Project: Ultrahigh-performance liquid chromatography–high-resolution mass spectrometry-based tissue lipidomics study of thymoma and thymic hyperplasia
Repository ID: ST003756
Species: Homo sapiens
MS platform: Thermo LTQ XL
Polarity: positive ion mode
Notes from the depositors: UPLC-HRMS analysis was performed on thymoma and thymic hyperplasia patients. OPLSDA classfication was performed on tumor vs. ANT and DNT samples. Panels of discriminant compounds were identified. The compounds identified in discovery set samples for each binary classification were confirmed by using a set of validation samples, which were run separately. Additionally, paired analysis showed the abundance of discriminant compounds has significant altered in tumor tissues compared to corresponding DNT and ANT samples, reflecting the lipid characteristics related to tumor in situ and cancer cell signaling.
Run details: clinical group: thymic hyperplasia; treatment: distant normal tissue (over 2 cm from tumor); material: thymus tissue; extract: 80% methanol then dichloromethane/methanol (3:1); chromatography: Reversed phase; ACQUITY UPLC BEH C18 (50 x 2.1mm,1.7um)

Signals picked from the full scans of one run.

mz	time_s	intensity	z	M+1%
732.544	51	5.0e3	-	-
391.291	51	5.0e3	-	-
315.550	51	4.9e3	-	-
523.359	52	3.6e4	2	35
576.331	52	2.4e4	1	37
567.385	52	2.3e4	-	-
545.374	52	2.2e4	2	53
322.295	52	1.9e4	-	-
531.273	52	1.7e4	-	-
366.321	52	1.7e4	-	-
414.320	52	1.4e4	-	-
589.398	52	1.3e4	2	72
644.492	52	1.3e4	-	-
485.288	52	1.2e4	-	-
457.435	52	1.2e4	-	-
656.487	52	1.2e4	-	-
507.270	52	1.1e4	-	-
940.632	52	9.9e3	1	41
767.685	52	9.8e3	-	-
567.886	52	7.8e3	-	-
166.086	52	7.5e3	-	-
655.436	52	6.8e3	-	-
410.346	52	6.6e3	-	-
702.533	52	6.1e3	-	-
526.394	52	6.0e3	-	-
328.284	52	5.1e3	-	-
334.310	52	4.9e3	-	-
542.712	52	4.6e3	-	-
604.441	52	4.1e3	-	-
831.557	52	3.3e3	-	-
501.346	53	3.8e4	2	41
384.356	53	2.7e4	-	-
726.565	53	2.5e4	1	46
556.440	53	1.7e4	1	34
172.133	53	1.3e4	-	-
545.370	53	1.3e4	2	91
508.187	53	1.2e4	-	-
350.290	53	1.2e4	-	-
330.344	53	1.1e4	-	-
523.243	53	1.1e4	-	-
370.294	53	9.5e3	-	-
392.258	53	8.7e3	-	-
452.383	53	8.2e3	-	-
384.326	53	8.0e3	-	-
221.060	53	7.4e3	-	-
470.819	53	7.3e3	-	-
429.414	53	7.3e3	-	-
228.233	53	6.8e3	-	-
252.233	53	6.6e3	-	-
364.854	53	6.4e3	-	-
200.013	53	5.7e3	-	-
456.113	53	4.4e3	-	-
580.344	53	4.0e3	-	-
399.394	54	4.1e4	1	15
808.553	54	3.9e4	1	35
852.579	54	3.0e4	1	39
512.414	54	2.7e4	-	-
332.331	54	2.6e4	-	-
896.605	54	2.0e4	1	54
600.466	54	1.6e4	-	-
415.388	54	1.2e4	-	-
410.048	54	1.1e4	-	-
593.595	54	1.1e4	-	-
654.330	54	1.0e4	-	-
436.341	54	8.9e3	-	-
526.408	54	8.8e3	-	-
595.612	54	8.4e3	-	-
677.477	54	8.3e3	-	-
411.056	54	7.8e3	-	-
412.043	54	7.6e3	-	-
692.415	54	7.3e3	-	-
353.352	54	6.9e3	-	-
632.559	54	6.7e3	-	-
583.414	54	6.3e3	-	-
301.216	54	6.2e3	-	-
658.508	54	5.5e3	-	-
278.248	55	5.1e4	1	11
764.526	55	3.6e4	1	35
496.339	55	2.7e4	1	21
468.388	55	2.6e4	-	-
479.332	55	2.5e4	-	-
412.378	55	2.1e4	-	-
614.481	55	1.2e4	-	-
492.832	55	1.2e4	-	-
570.456	55	1.1e4	-	-
674.462	55	1.1e4	-	-
522.354	55	8.8e3	-	-
588.421	55	8.5e3	-	-
789.667	55	6.5e3	-	-
390.276	55	6.2e3	-	-
295.275	55	6.0e3	-	-
485.466	55	5.7e3	-	-
360.362	55	4.5e3	-	-
256.176	55	4.3e3	-	-
344.316	55	4.3e3	-	-
527.369	55	4.2e3	-	-
326.306	55	4.3e4	-	-
380.337	55	3.9e4	1	14
720.501	55	3.0e4	1	33
424.363	55	2.6e4	-	-
632.448	55	1.9e4	1	31
328.357	55	1.1e4	-	-
312.326	55	9.0e3	-	-
675.676	55	5.7e3	-	-
174.128	55	5.1e3	-	-
374.303	56	3.5e4	1	15
299.306	56	2.9e4	-	-
676.474	56	2.5e4	-	-
526.430	56	1.7e4	-	-
384.374	56	6.7e3	-	-
480.307	56	5.0e3	-	-
817.207	56	4.5e3	-	-
787.523	56	4.2e3	-	-
483.342	56	3.6e3	-	-
254.248	57	2.9e4	-	-
346.347	57	1.4e4	-	-
463.377	57	1.4e4	-	-
324.362	57	1.2e4	-	-
423.305	57	1.1e4	-	-
275.259	57	7.4e3	-	-
427.355	57	5.1e3	-	-
772.514	57	4.0e3	-	-
312.363	58	4.0e4	-	-
284.295	58	2.6e4	-	-
482.404	58	2.3e4	-	-
419.247	58	1.7e4	1	33
533.502	58	1.5e4	-	-
292.285	58	1.4e4	-	-
384.369	58	1.1e4	-	-
370.404	58	1.1e4	-	-
485.358	58	1.0e4	-	-
245.734	58	9.6e3	-	-
446.420	58	7.7e3	-	-
242.248	58	6.7e3	-	-
414.269	58	4.6e3	-	-
438.378	59	2.9e4	1	19
216.160	59	1.9e4	-	-
920.484	59	1.2e4	-	-
328.321	59	1.0e4	-	-
429.368	59	7.8e3	-	-
403.352	59	5.8e3	-	-
445.366	59	5.8e3	-	-
559.387	59	5.3e3	-	-
124.039	59	4.6e3	-	-
413.381	59	4.5e3	-	-
693.134	59	4.4e3	-	-
232.049	59	3.5e3	-	-
470.341	59	3.3e3	-	-
394.352	60	3.7e4	1	13
364.216	60	3.3e4	1	14
200.165	60	2.3e4	-	-
384.337	60	1.9e4	1	30
351.323	60	1.5e4	-	-
581.399	60	1.1e4	1	47
318.219	60	9.8e3	-	-
434.323	60	8.8e3	-	-
348.238	60	8.7e3	-	-
263.237	60	8.3e3	-	-
380.278	60	7.4e3	-	-
678.455	60	7.3e3	3	130
650.437	60	6.9e3	-	-
663.777	60	6.6e3	3	125
409.876	60	5.2e3	-	-
707.805	60	4.9e3	-	-
284.222	60	4.1e3	-	-
581.500	60	4.0e3	-	-
130.159	61	4.7e4	-	-
350.326	61	3.2e4	-	-
384.360	61	1.9e4	1	26
415.041	61	1.3e4	-	-
380.352	61	1.1e4	-	-
964.639	61	8.9e3	-	-
190.126	61	8.6e3	-	-
456.289	61	7.6e3	-	-
663.783	61	7.2e3	3	115
250.957	61	6.8e3	-	-
643.473	61	5.5e3	-	-
325.321	61	5.0e3	-	-
672.524	61	4.9e3	-	-
366.336	61	4.4e3	-	-
258.222	61	4.2e3	-	-
442.346	61	4.2e3	-	-
416.884	61	4.0e3	-	-
116.107	61	3.3e3	-	-
377.211	62	3.0e4	-	-
376.319	62	2.6e4	1	21
408.292	62	1.4e4	-	-
232.173	62	9.7e3	-	-
493.348	62	9.2e3	-	-
649.104	62	9.1e3	3	83
628.497	62	6.2e3	-	-
530.405	62	5.3e3	-	-
339.337	62	5.2e3	-	-
139.058	62	4.7e3	-	-
417.040	62	4.7e3	-	-
660.480	62	3.3e3	-	-
270.280	63	2.7e4	-	-
314.342	63	1.5e4	-	-
942.626	63	9.4e3	2	75
634.428	63	6.7e3	3	123
294.279	63	6.4e3	-	-
515.361	63	6.1e3	-	-
537.374	63	6.0e3	-	-
370.367	63	5.2e3	-	-
599.407	63	3.6e3	-	-
180.081	63	3.4e3	-	-
116.143	64	3.4e4	-	-
399.394	64	2.1e4	1	21
920.614	64	1.4e4	2	91
306.300	64	7.4e3	-	-
899.117	64	7.3e3	-	-
920.628	64	7.2e3	-	-
584.471	64	6.8e3	-	-
880.610	64	6.1e3	1	45
660.591	64	4.9e3	-	-
653.654	65	4.1e4	1	32
549.570	65	2.0e4	1	30
382.331	65	1.9e4	-	-
876.586	65	1.8e4	2	107
340.394	65	1.7e4	1	25
898.600	65	1.6e4	2	101
540.445	65	9.0e3	-	-
792.558	65	6.9e3	-	-
645.466	65	4.4e3	-	-
924.636	65	4.1e3	-	-
212.149	65	3.4e3	-	-
535.518	66	2.6e4	-	-
854.574	66	1.6e4	2	91
452.393	66	1.1e4	-	-
496.419	66	8.9e3	-	-
855.090	66	5.2e3	-	-
411.393	66	4.5e3	-	-
158.118	66	4.4e3	-	-
620.090	66	4.3e3	-	-
431.384	67	4.1e4	-	-
832.561	67	1.6e4	2	97
511.518	67	1.5e4	1	51
810.558	67	7.5e3	-	-
748.532	67	7.1e3	-	-
877.604	67	7.0e3	-	-
836.585	67	5.0e3	1	55
133.105	67	4.6e3	-	-
356.388	68	1.8e4	1	16
655.633	68	1.6e4	1	52
270.244	68	1.4e4	-	-
209.154	68	1.2e4	-	-
273.291	68	7.5e3	-	-
388.393	68	5.7e3	-	-
213.005	68	5.6e3	-	-
338.378	68	3.7e3	-	-
424.282	69	5.2e4	-	-
227.212	69	3.6e4	-	-
568.426	69	2.7e4	1	40
551.586	69	1.6e4	1	42
810.546	69	1.6e4	2	76
226.181	69	1.2e4	-	-
191.143	69	8.2e3	-	-
488.393	69	6.4e3	-	-
800.041	69	6.3e3	-	-
567.409	69	6.2e3	-	-
372.347	69	5.2e3	-	-
847.677	69	5.0e3	-	-
144.065	69	5.0e3	-	-
584.420	69	4.5e3	-	-
239.147	69	4.4e3	-	-
597.512	69	4.2e3	-	-
161.107	69	4.2e3	-	-
605.509	69	3.5e3	-	-
282.272	70	2.6e4	1	19
327.337	70	2.6e4	1	17
398.435	70	1.5e4	-	-
788.534	70	1.2e4	2	70
524.370	70	1.1e4	-	-
364.342	70	8.0e3	-	-
472.356	70	7.7e3	-	-
272.223	70	7.3e3	-	-
621.487	70	7.1e3	-	-
438.239	70	6.9e3	-	-
846.674	70	5.5e3	-	-
410.246	70	4.7e3	-	-
107.085	70	4.4e3	-	-
406.316	70	4.0e3	-	-
398.362	70	3.8e3	-	-
244.185	70	3.6e3	-	-
286.927	70	3.4e3	-	-
368.315	70	3.3e3	-	-
585.532	71	3.8e4	1	35
623.529	71	2.6e4	1	40
631.525	71	2.2e4	-	-
352.394	71	1.9e4	-	-
198.143	71	1.6e4	-	-
918.744	71	1.3e4	1	77
769.664	71	1.2e4	1	49
564.541	71	7.6e3	-	-
902.768	71	7.4e3	1	61
429.479	71	7.4e3	-	-
679.518	71	6.6e3	-	-
997.764	71	6.6e3	-	-
966.323	71	6.3e3	-	-
767.685	71	6.1e3	-	-
404.313	71	5.5e3	-	-
767.033	71	5.4e3	-	-
452.292	71	5.2e3	-	-
236.113	71	4.8e3	-	-
470.374	71	4.5e3	-	-
500.209	71	4.2e3	-	-
980.784	71	3.7e3	-	-
105.042	72	4.6e4	-	-
667.597	72	2.4e4	1	32
665.576	72	2.0e4	1	50
549.408	72	1.8e4	1	39
354.409	72	1.2e4	-	-
434.218	72	1.1e4	-	-
771.644	72	1.1e4	1	50
439.425	72	1.0e4	-	-
320.235	72	1.0e4	-	-
766.520	72	1.0e4	-	-
567.420	72	9.6e3	-	-
723.659	72	9.6e3	2	59
715.490	72	9.6e3	1	48
256.228	72	9.4e3	-	-
258.280	72	6.9e3	-	-
532.226	72	5.9e3	-	-
534.436	72	5.9e3	-	-
704.506	72	5.6e3	-	-
434.359	72	5.4e3	-	-
140.889	72	4.6e3	-	-
618.450	72	4.1e3	-	-
173.133	73	3.5e4	-	-
928.773	73	2.1e4	1	59
637.473	73	7.2e3	-	-
788.544	73	6.7e3	1	78
626.410	73	6.6e3	-	-
407.339	73	5.9e3	-	-
863.797	73	5.9e3	2	113
791.647	73	5.1e3	-	-
398.247	73	3.9e3	-	-
688.369	74	3.1e4	1	33
433.284	74	2.2e4	1	19
198.139	74	1.5e4	-	-
912.797	74	1.5e4	1	74
996.761	74	1.2e4	-	-
917.786	74	1.2e4	1	66
563.522	74	1.1e4	-	-
632.527	74	1.0e4	-	-
482.322	74	9.5e3	-	-
563.586	74	8.7e3	-	-
163.148	74	8.6e3	-	-
410.315	74	6.6e3	-	-
250.178	74	6.0e3	-	-
282.299	74	6.0e3	-	-
766.533	74	5.9e3	-	-
384.367	74	5.5e3	-	-
563.607	74	4.9e3	-	-
172.076	74	3.6e3	-	-
524.804	74	3.3e3	-	-
284.295	75	4.8e4	1	17
227.165	75	1.8e4	-	-
458.305	75	1.7e4	1	25
282.290	75	1.3e4	-	-
767.023	75	1.0e4	-	-
444.361	75	9.9e3	-	-
425.284	75	9.5e3	-	-
320.316	75	4.7e3	-	-
574.420	75	4.7e3	-	-
360.323	75	4.0e3	-	-
315.537	75	3.7e3	-	-
241.584	75	3.6e3	-	-
296.295	76	1.9e4	1	14
200.011	76	1.0e4	-	-
744.509	76	7.5e3	2	91
789.667	76	7.2e3	-	-
453.440	76	7.1e3	-	-
587.385	76	6.7e3	-	-
445.366	76	6.3e3	-	-
384.373	76	5.9e3	-	-
602.462	76	5.2e3	-	-
369.428	76	3.8e3	-	-
546.436	77	3.7e4	1	23
491.339	77	8.2e3	-	-
350.254	77	7.7e3	-	-
308.295	77	7.1e3	-	-
589.565	77	6.6e3	1	45
338.333	77	5.7e3	-	-
432.387	77	5.6e3	-	-
538.444	77	3.9e3	-	-
768.690	77	3.9e3	-	-
722.998	78	7.3e3	-	-
700.481	78	5.7e3	-	-
186.149	78	5.0e3	-	-
147.055	78	3.6e3	-	-
236.168	78	3.5e3	-	-
200.007	78	3.3e3	-	-
216.159	79	4.8e3	-	-
461.361	79	4.7e3	-	-
628.192	80	1.1e4	1	55
631.610	80	8.3e3	1	44
468.356	80	5.3e3	-	-
610.460	80	3.3e3	-	-
385.341	80	3.3e3	-	-
